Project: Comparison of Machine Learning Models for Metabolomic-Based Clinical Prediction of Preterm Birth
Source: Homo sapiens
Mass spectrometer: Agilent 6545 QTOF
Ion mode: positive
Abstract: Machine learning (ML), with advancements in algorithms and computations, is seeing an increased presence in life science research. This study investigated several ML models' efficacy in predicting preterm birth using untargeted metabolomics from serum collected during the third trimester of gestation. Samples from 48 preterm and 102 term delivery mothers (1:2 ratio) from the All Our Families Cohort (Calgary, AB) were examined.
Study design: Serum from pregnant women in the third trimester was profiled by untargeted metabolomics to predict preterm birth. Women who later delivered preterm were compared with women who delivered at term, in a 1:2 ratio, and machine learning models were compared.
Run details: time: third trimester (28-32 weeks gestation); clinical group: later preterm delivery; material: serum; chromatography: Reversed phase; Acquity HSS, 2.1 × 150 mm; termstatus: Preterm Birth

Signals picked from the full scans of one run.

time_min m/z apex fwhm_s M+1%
0.75 110.008 3.2e4 3 11
0.76 151.035 7.4e3 4 15
0.77 147.113 7.2e3 2 6
0.77 168.077 6.1e3 2 7
0.77 140.068 8.2e3 3 5
0.79 189.160 6.0e3 4 8
0.80 175.119 1.0e4 4 6
0.81 219.082 1.0e4 3 6
0.82 90.976 2.7e4 4 -
0.83 226.952 2.3e5 4 2
0.83 430.913 4.2e4 3 3
0.83 362.925 3.5e4 3 3
0.83 158.964 3.2e4 4 2
0.83 498.900 2.3e4 3 4
0.83 566.887 1.9e4 3 4
0.83 634.874 1.7e4 2 7
0.83 702.862 1.7e4 2 7
0.83 294.938 1.3e4 3 3
0.83 770.849 1.3e4 2 7
0.83 838.836 1.0e4 2 8
0.83 242.924 6.2e3 3 -
0.84 280.092 3.2e5 4 6
0.84 348.079 6.2e4 3 5
0.84 416.065 7.1e3 3 9
0.84 537.194 6.0e4 2 11
0.84 605.180 6.9e3 2 14
0.85 216.922 3.1e4 2 -
0.85 218.919 7.1e3 2 -
0.87 296.065 1.5e4 4 6
0.89 184.094 1.3e4 2 7
0.90 104.107 4.1e5 6 4
0.92 136.048 3.5e4 4 4
0.92 146.117 1.0e4 8 7
0.94 115.036 7.1e4 6 2
0.94 166.084 2.1e5 5 5
0.95 118.123 2.2e5 7 4
0.96 134.117 6.6e4 3 4
0.96 192.159 4.3e4 4 7
0.96 160.133 3.3e4 4 6
0.96 202.180 2.8e4 4 8
0.96 113.107 1.2e4 3 -
0.96 130.159 7.1e3 3 7
0.97 338.049 5.9e3 8 -
0.98 229.154 2.0e4 6 10
0.98 173.092 7.7e3 7 8
0.98 162.113 3.4e5 9 5
0.98 140.068 4.4e4 8 -
0.99 114.066 1.0e5 12 3
1.00 144.102 3.2e5 9 5
1.00 258.110 1.3e5 7 6
1.00 118.086 1.1e5 9 4
1.00 203.053 5.6e4 10 4
1.01 132.076 6.0e4 9 3
1.01 215.069 2.0e4 8 5
1.02 148.096 7.5e3 11 -
1.03 186.087 8.8e3 8 8
1.03 214.071 6.9e3 8 -
1.03 189.074 8.4e4 8 4
1.03 130.086 7.9e3 8 8
1.04 233.063 3.5e4 12 6
1.04 218.102 7.9e3 10 -
1.07 116.071 4.3e4 10 4
1.07 132.102 2.1e4 8 5
1.14 259.024 1.0e4 7 -
1.19 112.028 1.0e5 7 -
1.23 177.007 1.4e4 5 4
1.23 269.054 6.7e3 5 8
1.24 140.068 7.1e3 4 -
1.24 191.052 2.0e4 4 4
1.25 189.073 1.2e5 4 3
1.25 135.003 8.3e3 9 -
1.26 118.086 2.9e5 4 4
1.26 72.080 3.9e4 4 3
1.26 218.102 1.3e4 3 -
1.26 160.132 6.1e3 4 8
1.27 169.035 1.6e5 3 4
1.27 150.058 1.0e5 3 4
1.27 136.075 5.5e4 3 6
1.27 134.117 5.4e4 3 4
1.27 280.138 4.7e4 3 8
1.27 215.016 4.0e4 3 4
1.27 165.054 3.6e4 3 7
1.27 202.180 3.6e4 3 8
1.27 130.086 2.7e4 3 6
1.27 192.159 2.5e4 3 7
1.27 137.045 2.5e4 3 -
1.27 173.092 2.5e4 3 -
1.27 262.127 2.1e4 3 10
1.27 186.087 2.1e4 3 6
1.27 123.044 1.8e4 3 6
1.27 113.107 9.5e3 3 6
1.27 119.048 9.2e3 3 8
1.27 198.073 8.4e3 5 -
1.27 158.153 7.3e3 4 8
1.27 91.054 6.9e3 3 7
1.27 147.043 6.4e3 3 10
1.27 174.113 6.3e3 3 14
1.27 121.051 4.4e5 4 4
1.27 182.081 2.6e5 3 6
1.27 220.117 3.8e4 3 6
